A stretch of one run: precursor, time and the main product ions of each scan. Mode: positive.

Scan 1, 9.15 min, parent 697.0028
(117.0928 55), (157.1001 39), (175.1328 100), (186.1246 55), (233.1796 36), (311.2975 25), (313.2040 43), (389.2559 72), (447.2930 44), (505.3320 92), (563.3745 45), (599.5057 26), (600.5167 27), (621.4092 31), (679.4459 26)

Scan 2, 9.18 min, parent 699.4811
(117.0919 4), (175.1329 3), (184.0734 3), (186.1237 2), (233.1741 2), (313.1943 2), (331.2135 3), (389.2558 5), (447.2967 8), (505.3403 8), (563.3782 5), (599.5061 3), (600.5098 2), (621.4195 4), (679.4498 3), (680.4686 2), (699.4824 100)

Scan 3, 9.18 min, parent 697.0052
(87.0458 22), (99.0804 20), (108.0848 19), (117.0911 61), (175.1333 52), (186.1251 22), (233.1757 37), (331.2076 27), (371.2386 22), (389.2534 65), (447.2931 100), (505.3358 61), (563.3737 24), (599.5069 19), (601.5145 15), (621.4208 28), (679.4572 26), (680.4698 23)

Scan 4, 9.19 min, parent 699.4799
(117.0911 5), (175.1309 3), (184.0740 2), (233.1763 4), (313.1995 2), (331.2120 3), (389.2542 6), (447.2243 1), (447.2948 6), (448.2975 1), (505.3391 5), (506.3344 2), (563.3787 4), (601.5215 2), (621.4238 3), (677.4496 2), (679.4611 3), (699.4823 100)

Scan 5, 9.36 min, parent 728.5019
(117.0916 8), (175.1322 4), (184.0730 5), (186.1231 3), (215.1491 2), (233.1742 4), (389.2534 5), (447.2913 3), (448.2938 3), (505.3351 6), (506.3403 2), (563.3795 6), (621.4254 3), (622.4232 3), (679.4604 4), (728.5024 100)

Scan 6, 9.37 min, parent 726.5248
(117.0914 80), (157.1038 34), (175.1338 88), (186.1219 44), (233.1742 74), (313.2028 45), (389.2533 59), (447.2944 95), (505.3309 100), (561.3612 34), (563.3813 51), (564.3849 52), (601.5184 37), (621.4189 59), (679.4682 43)

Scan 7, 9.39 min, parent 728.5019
(115.0767 2), (117.0917 7), (157.1068 3), (157.1225 2), (175.1306 5), (215.1464 3), (313.1970 4), (371.2458 2), (389.2513 5), (447.2953 7), (505.3354 8), (563.3768 6), (564.3817 2), (621.4221 3), (622.4139 3), (679.4712 4), (680.4660 2), (728.5020 100)

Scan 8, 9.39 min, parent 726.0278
(81.0326 25), (99.0791 39), (115.0750 38), (117.0906 75), (157.1036 55), (157.1229 31), (175.1322 59), (186.1230 63), (233.1730 42), (244.1684 26), (331.2133 25), (389.2515 48), (447.2948 100), (505.3345 83), (563.3845 68), (601.5295 21), (621.4190 88), (679.4644 64)

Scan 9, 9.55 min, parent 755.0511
(175.1328 4), (184.0734 100), (185.0767 5), (186.1237 2), (389.2588 3), (447.2925 3), (563.3774 2), (737.5067 2)

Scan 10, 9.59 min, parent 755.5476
(86.0977 3), (117.0908 8), (124.9992 3), (157.1063 3), (175.1332 6), (184.0735 100), (185.0756 3), (186.1267 2), (233.1769 2), (273.1879 3), (389.2514 5), (390.2524 2), (447.2898 5), (505.3316 4), (563.3733 4), (621.4246 3), (679.4719 3), (737.5059 3)

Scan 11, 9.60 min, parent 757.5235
(117.0888 3), (157.1051 2), (175.1300 2), (184.0732 100), (185.0764 4), (186.1255 2), (233.1770 2), (389.2490 5), (447.2868 5), (505.3371 4), (563.3807 4), (564.3780 2), (621.4142 3), (679.4532 2), (737.5134 2), (757.5232 72)

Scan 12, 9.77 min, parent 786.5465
(86.0989 3), (117.0914 3), (175.1339 4), (184.0731 100), (185.0764 7), (389.2575 2), (447.2917 3), (563.3843 3), (737.5079 3), (784.5905 6), (786.5439 42)

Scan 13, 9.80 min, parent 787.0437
(117.0928 2), (157.1229 3), (175.1351 2), (184.0733 100), (185.0777 6), (447.2921 4), (505.3390 3), (563.3785 3), (621.4218 4), (737.5048 3), (784.5856 7), (787.0447 60)

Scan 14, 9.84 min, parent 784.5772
(99.0817 3), (115.0728 3), (117.0900 6), (157.1241 3), (175.1344 8), (184.0734 100), (185.0770 7), (186.0761 3), (186.1228 4), (233.1773 6), (313.1993 3), (331.2108 3), (447.2984 8), (505.3378 5), (563.3737 5), (621.4214 4), (622.4437 4), (679.4695 5)

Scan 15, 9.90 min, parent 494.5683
(284.8141 4), (492.5493 12), (494.5673 100)

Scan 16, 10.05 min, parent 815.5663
(157.1022 8), (186.1217 7), (505.3370 9), (563.3800 8), (737.5100 7), (795.5430 5), (815.5679 100)

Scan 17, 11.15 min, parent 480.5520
(216.9231 5), (480.5506 100)

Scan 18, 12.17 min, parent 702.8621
(90.9765 6), (158.9636 21), (226.9504 100), (227.9530 4), (294.9373 5), (362.9246 15), (430.9135 6)

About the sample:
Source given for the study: food metagenome
Mass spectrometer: maXis
Preparation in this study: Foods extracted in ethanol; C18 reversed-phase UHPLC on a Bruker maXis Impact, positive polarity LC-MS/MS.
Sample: material: food; dose: 10x dilution; extract: ethanol; method: C18 RP-UHPLC, positive mode, maXis Impact
Project: FOOD Project - Plate 1
MassIVE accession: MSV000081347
